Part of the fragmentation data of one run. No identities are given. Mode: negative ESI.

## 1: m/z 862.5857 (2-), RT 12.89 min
60.9342 769
61.5886 287
66.9361 328
70.9133 268
122.6385 278
178.0328 333
213.0144 999
301.7055 626
611.2544 309
702.7349 437

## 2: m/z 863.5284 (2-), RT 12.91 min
122.9260 246
129.4561 240
179.1181 216
213.0131 296
224.6161 258
311.2042 239
325.0792 242
435.0225 999
486.1956 242
580.0442 334
649.0494 289
682.0453 323
701.8010 381
1550.9575 238

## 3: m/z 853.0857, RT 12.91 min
213.0155 265
381.7760 171
511.3772 181
853.0815 999

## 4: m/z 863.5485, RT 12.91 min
60.9334 968
111.1231 361
213.0147 999
310.8571 370
336.9941 341
337.3146 348
435.0210 383
702.3123 629
824.5220 403

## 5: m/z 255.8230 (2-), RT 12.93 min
112.9848 20
201.8351 17
215.3264 36
217.8494 24
219.8456 999
255.8219 18

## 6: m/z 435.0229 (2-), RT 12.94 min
57.4687 5
82.4138 5
86.9877 5
87.8735 5
157.3690 5
194.9860 6
217.4834 31
301.6591 7
327.0052 21
347.0122 25
367.0201 9
374.9944 6
395.0091 9
415.0172 20
435.0235 999

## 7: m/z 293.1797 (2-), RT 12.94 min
60.6410 18
64.1794 11
92.9950 23
96.9592 449
103.9203 12
124.3040 10
173.9726 10
178.9932 14
193.1589 15
206.9863 14
217.4695 42
217.4959 21
233.0043 12
244.9856 15
250.9422 18
252.9872 51
272.9982 61
293.1798 999

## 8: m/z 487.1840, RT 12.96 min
60.9354 59
60.9384 47
73.0397 725
85.0399 72
130.9543 38
167.7938 42
169.8923 40
173.0587 49
173.1628 33
259.1066 999
301.7069 66
466.9963 48
487.1827 553

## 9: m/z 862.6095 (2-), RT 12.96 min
60.5856 275
84.3870 221
163.1756 209
213.0148 708
217.0960 273
219.0846 999
521.4123 269
640.3117 250
794.1320 268

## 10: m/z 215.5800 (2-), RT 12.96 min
61.9875 18
90.7193 15
116.9276 14
116.9952 16
122.8938 23
125.8725 999
126.8806 51
128.9953 37
153.1282 21
157.8627 300
166.9925 72
170.8704 37
182.8597 70
194.9875 125
195.0062 28
197.1186 18
219.0751 38
219.1009 20

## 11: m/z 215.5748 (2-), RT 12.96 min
60.7533 28
61.9874 19
116.9948 21
122.8934 31
125.8725 999
126.8805 67
128.9950 46
153.1284 21
157.8624 285
159.0421 25
164.9955 19
166.9922 76
170.8711 49
177.7027 16
182.8592 66
194.9880 131
195.0063 30
197.1173 22

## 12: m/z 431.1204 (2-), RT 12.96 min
57.0085 46
60.7535 54
143.0500 45
160.8417 48
171.0567 39
173.0580 387
187.0958 41
199.0373 615
215.9335 128
215.9600 233
231.0094 83
231.0750 999
231.1011 65
301.6599 70
350.9889 48
370.9942 65
390.9918 145
411.0049 147

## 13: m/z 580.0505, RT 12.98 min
60.9382 17
69.9595 7
219.0825 6
367.0359 68
491.0452 11
559.0361 22
560.0448 22
580.0504 999

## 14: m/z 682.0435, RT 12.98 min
52.9907 37
62.9874 36
143.0112 144
168.9356 38
213.0140 342
219.0882 132
229.0108 50
255.3167 41
453.0334 999
650.0543 121
682.0448 414

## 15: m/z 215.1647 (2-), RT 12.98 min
60.9369 55
99.9248 30
116.9950 49
122.8934 29
125.8725 999
126.8799 69
127.8689 28
128.9952 60
153.1279 36
157.8628 295
159.0416 46
166.9924 133
170.8701 34
182.8590 208
194.9876 258
195.0065 47
197.1182 42
215.1645 46

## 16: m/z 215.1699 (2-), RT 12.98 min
61.9877 23
116.9952 48
122.8937 49
125.8725 999
126.8807 46
128.9952 68
153.1281 34
157.8626 270
159.0427 43
166.9922 127
170.8697 40
171.1021 27
182.8593 203
186.8990 23
194.9876 211
195.0065 30
197.1187 33
219.0886 70

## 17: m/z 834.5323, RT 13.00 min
78.9579 304
152.9955 463
160.8427 85
214.8365 94
219.0863 203
219.1108 178
283.2654 999
349.0524 83
419.2601 152

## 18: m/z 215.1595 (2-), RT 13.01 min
61.9311 20
61.9876 24
105.2324 20
116.9950 35
122.8934 56
125.8725 999
126.8805 79
128.9953 56
153.1280 32
157.8625 297
159.0427 37
166.9919 144
170.8716 38
182.8588 195
194.9874 237
195.0073 64
197.1194 44
218.9061 74

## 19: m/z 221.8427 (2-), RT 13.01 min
118.8988 10
121.0287 10
141.8673 8
145.8986 8
154.9920 13
160.8856 8
161.8946 17
162.8387 252
176.8370 45
176.9047 8
177.0341 8
202.8878 9
203.8315 27
203.8754 7
204.8827 13
219.4913 11
219.8443 7
221.8426 999

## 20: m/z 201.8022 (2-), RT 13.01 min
141.8678 28
155.8866 10
158.8925 18
159.8933 296
164.8357 999
166.8327 313
184.8766 12
201.8019 839
219.8455 39

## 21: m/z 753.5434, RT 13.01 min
60.9344 376
78.9581 303
120.0208 131
152.9954 383
241.2178 999
288.2939 303
301.7026 390
702.0113 173

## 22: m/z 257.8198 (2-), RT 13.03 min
60.9400 11
99.9246 11
203.8314 12
215.0230 39
215.0497 28
219.8456 462
221.8425 999
257.8195 27

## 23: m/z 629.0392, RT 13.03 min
60.9380 40
79.9194 15
162.8384 22
265.7574 19
521.0190 20
561.0003 21
609.0349 29
622.1787 18
629.0391 999

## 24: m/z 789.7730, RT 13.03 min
60.9363 372
60.9395 184
702.5834 300
789.7739 999

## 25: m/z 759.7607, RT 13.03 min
60.9430 125
60.9461 230
79.0376 89
100.0438 92
125.8728 161
142.8756 253
241.0507 102
391.8113 98
418.6754 93
712.2518 209
712.3943 164
759.7592 999

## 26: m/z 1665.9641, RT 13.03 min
161.6016 282
270.0759 275
316.9445 280
354.4165 300
369.7088 250
712.4710 999
1505.9514 330

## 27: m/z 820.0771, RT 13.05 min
215.7465 999
215.7731 826
234.0661 184
489.0321 169
598.2156 172
820.0746 947

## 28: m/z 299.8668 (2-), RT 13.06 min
60.6466 42
68.9949 75
112.9847 298
127.8692 35
187.9411 31
217.3789 154
219.8453 224
221.8426 495
228.9049 47
242.9193 34
246.8688 102
248.8666 212
260.8856 123
261.8929 510
262.8819 294
263.8900 999
279.9902 30
299.8679 55

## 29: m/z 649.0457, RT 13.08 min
50.9218 13
56.9640 15
60.0253 13
60.9362 30
149.8704 14
183.0857 15
213.0138 33
301.7035 48
327.9271 16
347.0126 24
435.0220 192
580.0524 29
629.0361 38
649.0464 999

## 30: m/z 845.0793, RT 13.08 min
60.9359 999
593.5891 532
695.2850 568
702.6807 970
775.0629 608

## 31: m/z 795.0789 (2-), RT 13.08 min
60.9320 438
60.9352 715
77.5910 340
85.7450 270
98.9229 361
209.7336 349
213.8387 403
293.3308 324
421.4247 395
462.7594 337
668.9100 391
702.4622 517
795.0792 999

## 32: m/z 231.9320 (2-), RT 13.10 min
84.9379 187
99.9249 969
100.9326 351
113.9409 114
115.9199 553
116.9276 511
127.8694 425
129.9355 331
142.9434 320
143.9513 455
144.9228 251
147.9465 123
157.9306 122
159.8593 157
175.9415 999
186.9341 500
187.9417 617
218.9241 126

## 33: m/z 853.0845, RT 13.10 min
60.9355 164
60.9388 360
135.9012 147
160.8423 164
319.6764 163
483.5143 139
701.8628 177
853.0906 999

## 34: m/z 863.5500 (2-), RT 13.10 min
60.9377 967
83.8272 357
111.7051 352
213.0146 999
293.1428 377
701.2237 483

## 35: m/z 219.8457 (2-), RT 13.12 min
129.8666 18
143.8981 11
158.8853 8
159.8941 16
160.8417 161
160.8925 6
161.8567 6
184.8764 10
187.8885 6
201.8351 15
201.8796 8
202.8873 17
218.1465 17
219.8456 999

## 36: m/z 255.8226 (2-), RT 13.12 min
112.9847 19
201.8348 20
217.8505 21
219.8455 999
255.8221 17

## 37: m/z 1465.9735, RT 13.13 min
349.0732 511
513.9745 517
708.9493 999
1071.8250 529

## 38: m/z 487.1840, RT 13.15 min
73.0397 651
85.0398 75
173.0577 100
215.9324 407
259.1067 999
322.9899 51
418.1888 35
426.9860 51
447.0064 33
487.1839 795

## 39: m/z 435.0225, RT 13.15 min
147.0598 7
152.0671 7
219.0851 29
306.9991 7
327.0052 25
328.9852 7
347.0110 17
367.0206 7
374.9921 10
395.0057 10
415.0135 24
435.0235 999

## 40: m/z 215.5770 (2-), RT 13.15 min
60.9375 16
61.9872 21
116.9953 20
122.8935 19
125.8725 999
126.8805 79
127.8697 20
128.9950 36
153.1278 23
157.8625 263
159.0422 26
166.9921 75
170.8705 34
171.1018 18
182.8599 62
194.9874 120
195.0066 31
219.0760 29

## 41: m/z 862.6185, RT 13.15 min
208.1502 340
213.0146 834
219.0715 999
219.0966 640
272.2214 347
684.8966 357

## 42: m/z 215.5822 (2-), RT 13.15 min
61.9874 21
116.9949 16
122.8937 22
125.8725 999
126.8804 76
127.8699 25
128.9951 26
153.1285 26
157.8625 283
159.0425 31
166.9918 64
170.8706 49
182.8601 72
183.8572 15
194.9878 98
195.0069 24
219.0586 28
219.0850 34

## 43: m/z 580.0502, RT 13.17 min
60.9388 18
68.0658 8
114.1126 7
301.7097 14
367.0351 87
399.2876 9
483.7776 8
491.0460 17
511.0426 8
559.0356 15
560.0428 21
580.0502 999

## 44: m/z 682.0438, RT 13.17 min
143.0109 201
213.0145 372
219.0803 74
219.1059 102
226.0658 39
239.0109 55
401.3867 37
419.6986 44
453.0336 999
460.8611 37
469.7425 37
650.0532 104
682.0442 453

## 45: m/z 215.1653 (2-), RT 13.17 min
60.9369 25
99.9248 34
116.9947 41
122.8930 35
125.8725 999
126.8803 41
128.9945 85
153.1283 44
157.8626 281
159.0420 42
166.9923 145
167.0084 29
170.8705 45
182.8600 175
194.9871 243
195.0064 61
197.1181 41
219.0809 30

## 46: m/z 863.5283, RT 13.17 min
79.9380 275
86.0316 325
136.8319 264
198.9876 305
213.0144 999
348.0139 303

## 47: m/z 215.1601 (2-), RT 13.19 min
59.0129 26
60.9367 58
116.9951 48
120.9215 31
122.8936 29
125.0967 26
125.8725 999
126.8804 72
128.9951 59
153.1277 41
157.8627 298
159.0426 60
166.9926 154
182.8593 218
194.9873 242
195.0064 73
197.1171 35
200.5959 24

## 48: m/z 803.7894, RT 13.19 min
60.9364 286
60.9392 246
415.0270 209
506.0579 181
610.5409 175
702.3342 408
734.7024 194
785.7839 199
803.7805 999

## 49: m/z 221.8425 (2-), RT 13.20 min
60.5874 8
99.9250 7
118.8990 8
121.0290 11
133.0441 7
141.8676 8
145.8987 10
154.9918 11
161.8936 12
162.8386 239
176.8365 42
177.0348 9
186.8728 9
202.8872 8
203.8322 21
204.8838 13
218.9055 18
221.8426 999

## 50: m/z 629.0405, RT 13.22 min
55.9898 14
73.9064 14
218.9915 77
379.6946 15
501.0186 19
609.0333 27
629.0399 999

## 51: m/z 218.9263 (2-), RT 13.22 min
61.9873 125
129.8667 132
132.9899 124
142.8976 100
154.9917 94
157.8853 73
158.8916 168
159.8934 78
160.8417 999
170.9874 218
174.9896 483
175.0376 106
178.9920 278
190.9921 150
198.9815 331
198.9989 279
201.8352 174
202.8863 73

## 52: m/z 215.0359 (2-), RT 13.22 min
116.9952 53
122.8933 64
125.8725 999
126.8806 85
128.9954 87
153.1283 42
157.8626 278
159.0429 53
166.9922 182
171.1026 59
182.8601 281
186.8983 46
194.9877 347
195.0076 92
197.1196 55
215.0329 61
219.0857 59
219.1102 69

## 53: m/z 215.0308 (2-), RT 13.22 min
60.9362 77
89.9983 29
116.9951 57
122.8937 38
125.8725 999
126.8807 54
128.9953 95
153.1281 57
157.8625 270
159.0423 60
164.9955 39
166.9924 212
170.8705 58
171.1030 41
182.8588 332
194.9875 366
195.0063 66
197.1186 50

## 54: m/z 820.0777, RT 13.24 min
60.9355 231
60.9386 299
137.0558 151
209.0981 156
270.8029 147
526.1597 159
583.5299 177
820.0763 999

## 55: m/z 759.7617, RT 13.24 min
76.9284 89
115.8390 99
218.1070 516
275.0402 100
409.4239 111
759.7598 999

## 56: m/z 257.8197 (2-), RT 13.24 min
60.9372 14
99.9245 11
203.8317 18
219.8456 462
221.8425 999
257.8196 21

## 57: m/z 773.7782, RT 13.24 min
57.2114 85
60.7781 197
61.2117 82
68.1933 87
91.1119 83
102.2196 86
208.5298 92
215.7514 999
773.7791 516

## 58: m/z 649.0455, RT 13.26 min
53.0246 13
193.1727 16
213.0146 30
261.2264 13
347.0112 30
387.0251 16
392.3925 52
435.0228 196
467.6632 18
580.0475 32
629.0383 38
649.0463 999

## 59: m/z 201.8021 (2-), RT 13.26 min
141.8677 32
158.8923 15
159.8934 307
160.8923 15
164.8357 999
166.8328 299
201.8020 812
219.8456 42

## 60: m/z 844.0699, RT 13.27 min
217.9418 639
469.2047 659
844.0683 999

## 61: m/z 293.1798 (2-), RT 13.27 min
53.1717 11
60.7518 12
60.7550 20
92.9944 14
96.9592 533
164.8369 14
178.9911 11
206.9846 11
215.9485 85
215.9745 21
233.0037 18
242.9860 14
244.9846 13
250.9453 11
252.9881 56
272.9966 49
273.7666 11
293.1799 999

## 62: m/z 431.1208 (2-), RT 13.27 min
57.0085 43
60.7519 77
125.0963 38
143.0493 38
162.8388 37
171.0565 67
173.0583 348
199.0373 650
215.9381 248
215.9640 116
231.0102 40
231.0753 999
232.4050 37
304.5388 37
350.9880 61
370.9979 53
390.9928 117
411.0012 190

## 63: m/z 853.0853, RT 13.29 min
97.9692 125
99.1341 118
106.9464 141
639.7354 138
853.0832 999

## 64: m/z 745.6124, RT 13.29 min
60.9375 813
182.1664 488
200.2294 460
343.8123 472
371.3264 454
409.1226 510
554.2032 490
578.9150 545
701.2616 999

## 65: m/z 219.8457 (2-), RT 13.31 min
125.8726 6
129.8666 18
143.8981 10
158.8853 10
159.8938 18
160.8417 166
184.8765 12
201.8348 14
201.8788 10
202.8875 17
218.1321 6
218.1585 10
219.8455 999
237.8551 6

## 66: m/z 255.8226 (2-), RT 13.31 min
112.9847 23
201.8336 16
217.3750 13
217.8497 20
219.8455 999
255.8229 14

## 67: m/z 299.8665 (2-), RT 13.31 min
60.9433 61
68.9949 85
112.9848 283
187.9412 33
219.8454 207
221.8427 472
228.9039 52
242.9181 44
243.9301 45
246.8700 80
248.8664 201
260.8855 100
261.8930 495
261.9246 32
262.8818 286
263.8900 999
299.8687 39
301.6533 73

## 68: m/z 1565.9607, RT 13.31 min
114.2353 623
206.1753 590
701.6208 999
1148.5625 742
1210.0978 698
1405.9357 685
1425.6902 735

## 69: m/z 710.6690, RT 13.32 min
57.0482 272
60.9322 482
60.9355 597
116.0408 289
172.8552 283
337.3486 788
383.3516 421
411.3817 458
654.9040 354
710.6642 999

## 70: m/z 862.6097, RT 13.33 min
60.0634 330
102.9866 310
164.1857 303
177.9625 348
194.9077 315
211.7964 351
213.0147 999
219.2570 290
404.4236 360
411.8645 363
435.0241 663
532.4106 403

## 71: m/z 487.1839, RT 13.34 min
73.0397 789
79.9802 37
85.0397 71
173.0580 104
218.9985 170
259.1069 999
267.0564 39
322.9922 46
467.0027 48
487.1830 609

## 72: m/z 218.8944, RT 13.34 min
60.9368 154
61.9873 89
129.8666 154
132.9906 121
154.9918 154
157.8849 104
158.8926 201
159.8928 91
160.8416 999
170.9881 278
174.9894 559
175.0370 95
178.9922 300
190.9921 192
198.9816 316
198.9996 422
201.8347 208
202.8879 93

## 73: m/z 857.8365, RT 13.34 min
75.8814 75
156.0887 87
174.0027 77
215.9283 999
259.2064 96
312.1017 91
328.1376 105
857.8354 145

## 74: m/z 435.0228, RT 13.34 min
215.9025 16
215.9288 40
307.0007 5
327.0078 27
347.0121 22
374.9868 12
395.0027 11
415.0164 21
435.0234 999

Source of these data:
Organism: Danio rerio
Acquired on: Thermo Q Exactive HF-X Orbitrap
This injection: time: 4 weeks; material: muscle; genotype: tango2 mutant; method: reversed phase C18, positive/negative switching, lipidomics; chromatography: Reversed phase; ACQUITY UPLC BEH C18 (100 x 2.1mm,1.7um)
Study: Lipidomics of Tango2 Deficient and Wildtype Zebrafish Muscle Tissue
